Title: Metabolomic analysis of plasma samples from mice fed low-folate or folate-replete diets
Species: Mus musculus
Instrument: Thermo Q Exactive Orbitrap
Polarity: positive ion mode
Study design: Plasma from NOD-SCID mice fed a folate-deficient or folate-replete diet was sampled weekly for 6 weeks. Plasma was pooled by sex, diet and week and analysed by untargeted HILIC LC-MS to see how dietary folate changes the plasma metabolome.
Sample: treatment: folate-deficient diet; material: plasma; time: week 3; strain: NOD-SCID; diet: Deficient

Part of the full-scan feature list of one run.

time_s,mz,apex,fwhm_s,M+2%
577,676.220,2.2e5,13,-
577,109.101,1.9e5,108,-
577,241.155,1.6e5,18,-
577,87.044,1.5e5,9,-
577,109.076,1.4e5,19,-
577,317.095,1.3e5,5,-
577,119.090,1.1e5,9,-
578,344.218,6.4e5,21,-
578,988.812,1.7e5,8,-
578,288.119,1.6e5,11,-
578,205.086,1.5e5,15,-
579,203.114,4.7e5,11,-
579,873.629,2.6e5,19,-
579,128.954,2.0e5,9,-
579,145.097,1.8e5,8,-
579,356.185,1.7e5,9,-
579,97.991,1.2e5,8,-
580,172.116,2.4e5,110,-
580,190.071,2.2e5,12,-
580,213.123,2.0e5,18,-
580,185.032,1.5e5,7,-
580,432.171,1.4e5,19,-
580,676.265,1.4e5,6,-
580,191.040,1.1e5,6,-
581,599.615,2.7e5,24,-
581,405.199,2.3e5,18,-
581,710.831,2.1e5,12,-
581,577.196,1.0e5,7,-
582,245.161,4.0e5,26,-
582,242.125,2.4e5,21,-
582,168.044,1.7e5,8,-
582,244.079,1.5e5,13,-
582,743.639,1.5e5,8,-
582,126.074,1.3e5,9,-
582,259.025,1.1e5,8,-
584,899.418,2.4e5,22,-
584,241.079,1.7e5,8,-
584,146.165,1.2e5,12,-
585,212.087,4.7e5,53,-
585,744.585,3.6e5,12,-
585,781.964,2.7e5,15,-
585,193.095,1.9e5,14,-
585,178.126,1.7e5,9,-
585,321.079,1.1e5,5,-
585,202.071,9.7e4,7,-
586,126.103,8.1e5,123,-
586,437.126,5.6e5,17,-
586,150.014,5.3e5,11,-
586,445.165,3.5e5,15,-
586,744.489,3.1e5,12,-
586,310.056,2.7e5,11,-
586,606.942,1.8e5,14,-
586,750.345,1.7e5,8,-
586,125.107,1.6e5,15,-
587,88.039,8.4e5,11,-
587,175.071,7.4e5,11,-
587,329.149,6.9e5,9,-
587,970.254,2.7e5,8,-
587,289.176,1.9e5,33,-
587,266.123,1.4e5,8,-
587,652.346,1.2e5,12,-
588,288.074,8.1e5,9,-
588,212.085,6.1e5,69,-
588,194.085,4.2e5,147,-
588,161.128,3.4e5,14,-
588,423.183,2.6e5,19,-
588,436.265,2.3e5,13,-
588,79.043,1.8e5,9,-
588,92.046,1.2e5,7,-
590,216.063,7.7e5,9,-
590,238.045,3.4e5,12,-
590,898.916,2.7e5,14,-
590,212.081,2.4e5,37,-
590,313.176,1.7e5,21,-
590,101.035,1.4e5,5,-
591,276.195,3.8e5,239,-
591,781.663,3.7e5,7,-
591,202.180,2.2e5,133,-
592,159.069,3.5e5,9,-
592,164.091,2.4e5,32,-
592,893.146,2.4e5,11,-
592,681.813,1.9e5,11,-
592,142.086,1.7e5,66,-
593,216.057,2.4e5,12,-
593,710.921,1.7e5,9,-
593,873.227,1.4e5,9,-
594,206.055,5.3e5,18,-
594,968.473,4.9e5,15,-
594,89.055,4.1e5,11,-
594,192.024,3.5e5,9,-
594,970.472,3.4e5,7,-
594,121.966,3.1e5,127,-
594,715.615,3.0e5,7,-
594,179.131,2.8e5,45,-
594,198.038,2.4e5,16,-
594,781.865,2.1e5,11,-
594,207.124,2.0e5,77,-
594,178.124,1.6e5,39,-
594,263.160,1.4e5,32,-
595,373.180,6.6e5,9,-
